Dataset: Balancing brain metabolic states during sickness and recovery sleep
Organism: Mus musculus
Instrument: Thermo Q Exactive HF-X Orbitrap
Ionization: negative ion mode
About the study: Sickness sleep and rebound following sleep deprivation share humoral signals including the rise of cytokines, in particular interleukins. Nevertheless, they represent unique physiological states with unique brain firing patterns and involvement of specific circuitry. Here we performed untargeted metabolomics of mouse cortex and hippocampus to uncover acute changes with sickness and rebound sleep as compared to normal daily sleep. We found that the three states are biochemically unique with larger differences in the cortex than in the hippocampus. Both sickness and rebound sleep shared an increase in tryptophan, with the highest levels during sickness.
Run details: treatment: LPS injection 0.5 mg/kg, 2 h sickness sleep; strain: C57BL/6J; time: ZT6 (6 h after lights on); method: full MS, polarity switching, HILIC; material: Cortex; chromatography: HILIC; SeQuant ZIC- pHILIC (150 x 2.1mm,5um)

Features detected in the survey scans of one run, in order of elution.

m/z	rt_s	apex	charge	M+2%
89.0243	912	1.1e6	-	-
174.9433	912	2.9e5	-	-
93.0345	913	3.5e6	-	-
73.0294	913	1.8e6	1	-
156.9426	913	3.6e5	-	-
813.7944	913	2.9e5	-	-
78.9590	914	3.9e6	-	-
143.1076	914	3.0e6	-	-
174.9620	914	7.9e5	-	-
121.0293	916	3.9e6	-	-
84.0090	916	1.6e6	-	-
112.0515	916	1.6e6	-	-
350.9080	916	4.2e5	-	-
174.9368	917	1.0e6	-	-
174.9590	918	2.1e6	-	-
112.0515	918	1.8e6	-	-
116.9284	918	6.8e5	-	-
96.9695	919	2.3e6	-	-
121.0293	920	4.0e6	-	-
234.9357	920	6.5e5	-	-
174.9633	920	3.3e5	-	-
84.0090	921	1.6e6	-	-
78.9590	925	3.7e6	-	-
94.9902	925	2.9e6	-	-
134.0470	925	1.3e6	-	-
115.0763	926	4.5e6	-	-
138.0195	926	3.6e6	-	-
214.9365	926	1.2e6	-	-
143.1076	927	3.0e6	-	-
392.8767	927	1.5e6	-	-
166.9935	927	1.1e6	-	-
174.9373	927	1.0e6	-	-
252.9338	927	4.3e5	-	-
174.9523	928	1.2e6	-	-
350.9093	928	3.9e5	-	-
156.9421	928	3.4e5	-	-
91.0220	929	4.5e6	-	-
121.0293	929	3.9e6	-	-
112.0515	929	2.0e6	-	-
174.9393	929	5.6e5	-	-
73.0294	930	1.8e6	-	-
157.1232	931	4.0e6	-	-
93.0344	931	4.0e6	-	-
78.9590	931	3.9e6	-	-
219.1752	931	3.4e6	-	-
96.9695	931	2.3e6	-	-
135.9449	931	3.1e5	-	-
101.0607	932	4.1e6	-	-
84.0090	932	1.5e6	-	-
129.0920	934	2.4e6	-	-
112.0515	935	1.9e6	-	-
174.9380	936	1.1e6	-	-
219.1752	937	3.0e6	-	-
93.0345	938	3.7e6	-	-
196.9384	938	2.8e6	-	-
171.1390	938	1.5e6	-	-
174.9529	938	8.8e5	-	-
174.9368	938	7.5e5	-	-
121.0294	939	3.8e6	-	-
143.1076	939	3.0e6	-	-
134.0470	939	1.1e6	-	-
156.9625	939	3.1e5	-	-
801.8224	939	2.9e5	-	-
350.9091	940	2.9e5	-	-
93.0344	941	3.5e6	-	-
174.9768	941	3.9e5	-	-
900.7957	941	2.9e5	-	-
548.8664	943	3.4e6	1	5
174.9753	943	9.1e5	-	-
724.8319	943	7.0e5	1	-
636.8492	943	3.7e5	-	-
218.9203	944	9.8e5	-	-
746.8139	944	6.9e5	-	-
647.8400	944	3.5e5	-	-
735.8227	944	3.4e5	-	-
394.8719	944	2.7e5	-	-
570.8485	945	2.1e6	-	-
234.9233	945	1.0e6	-	-
768.7957	945	4.4e5	-	-
394.8842	946	3.4e6	-	-
592.8306	946	1.5e6	-	-
614.8126	946	9.9e5	-	-
790.7777	946	3.2e5	-	-
416.8664	947	3.4e6	-	-
636.7950	947	1.1e6	-	-
427.8574	947	8.6e5	-	-
166.9572	947	6.9e5	-	-
317.8933	947	2.8e5	-	-
438.8482	948	2.5e6	-	-
460.8304	948	2.0e6	-	-
392.8576	948	9.7e5	-	-
680.7586	948	7.1e5	-	-
548.8126	948	6.6e5	-	-
478.8407	948	6.5e5	-	-
559.8036	948	5.9e5	-	-
359.8717	948	5.8e5	-	-
537.8218	948	5.8e5	-	-
581.7858	948	5.6e5	-	-
544.8128	948	5.4e5	-	-
603.7673	948	5.3e5	-	-
702.7410	948	4.7e5	-	-
328.8843	948	4.5e5	-	-
669.7682	948	3.7e5	-	-
339.8751	948	3.6e5	-	-
592.7766	948	3.5e5	-	-
350.8663	948	3.3e5	-	-
138.0195	949	3.4e6	-	-
456.8308	949	8.1e5	-	-
414.8395	949	7.8e5	-	-
403.8484	949	7.4e5	-	-
535.7946	949	7.2e5	-	-
471.8212	949	6.0e5	-	-
291.8989	949	5.8e5	-	-
566.7947	949	5.3e5	-	-
524.8036	949	5.2e5	-	-
588.7772	949	5.1e5	-	-
482.8125	949	5.0e5	-	-
500.8228	949	4.6e5	-	-
412.8539	949	4.3e5	-	-
546.7859	949	3.8e5	-	-
423.8450	949	3.4e5	-	-
656.7497	949	3.0e5	-	-
282.8935	949	2.9e5	-	-
324.8846	950	2.3e6	-	-
399.8487	950	1.9e6	-	-
346.8666	950	1.5e6	-	-
419.8451	950	1.4e6	-	-
388.8579	950	1.3e6	-	-
467.8215	950	1.2e6	-	-
335.8757	950	1.0e6	-	-
531.7947	950	8.9e5	-	-
584.7769	950	7.8e5	-	-
478.8125	950	7.8e5	-	-
366.8628	950	6.4e5	-	-
520.8038	950	6.1e5	-	-
604.7736	950	5.0e5	-	-
657.7554	950	4.9e5	-	-
551.7913	950	4.3e5	-	-
573.7867	950	4.1e5	-	-
599.7682	950	3.8e5	-	-
404.8695	950	3.1e5	-	-
377.8669	950	3.0e5	-	-
94.9902	952	2.8e6	-	-
373.8670	952	2.8e6	-	-
430.8487	952	2.2e6	-	-
452.8309	952	1.9e6	-	-
140.9780	952	1.6e6	-	-
558.7952	952	1.5e6	-	-
470.8414	952	1.4e6	-	-
472.8271	952	1.3e6	-	-
505.8129	952	1.3e6	-	-
525.8094	952	1.3e6	-	-
320.8853	952	1.3e6	-	-
536.8133	952	1.2e6	-	-
116.9284	952	8.7e5	-	-
611.7776	952	8.1e5	-	-
637.7594	952	6.4e5	-	-
578.7917	952	4.9e5	-	-
600.7869	952	4.8e5	-	-
690.7419	952	4.5e5	-	-
194.9057	952	3.6e5	-	-
743.7242	952	2.9e5	-	-
441.8401	952	2.8e5	-	-
393.8632	953	3.2e6	1	-
521.8226	953	1.1e6	-	-
664.7601	953	8.9e5	-	-
631.7741	953	8.2e5	-	-
287.8992	953	5.8e5	-	-
106.0409	953	3.8e5	-	-
806.0471	953	3.2e5	-	-
876.6887	953	3.0e5	-	-
218.9204	954	3.8e6	-	-
770.7250	954	7.4e5	-	-
684.7563	954	4.8e5	-	-
753.4037	954	4.0e5	-	-
647.4391	954	3.7e5	-	-
427.3509	954	3.6e5	2	-
728.0757	954	2.7e5	-	-
612.1171	954	2.7e5	-	-
115.0763	955	4.2e6	-	-
658.7752	955	9.7e5	-	-
717.7423	955	5.7e5	-	-
630.1179	955	4.4e5	-	-
817.7212	955	4.1e5	-	-
737.7382	955	2.8e5	-	-
479.8313	956	2.5e6	-	-
446.8455	956	2.5e6	1	-
585.7959	956	1.9e6	-	-
340.8811	956	1.8e6	-	-
96.9695	956	1.8e6	-	-
691.7605	956	1.2e6	-	-
605.7924	956	1.1e6	-	-
552.8101	956	1.1e6	-	-
499.8277	956	9.9e5	-	-
700.7610	956	7.5e5	-	-
532.8135	956	7.3e5	-	-
401.3692	956	5.8e5	-	-
784.7350	956	4.4e5	-	-
850.7078	956	3.9e5	-	-
806.7252	956	3.9e5	-	-
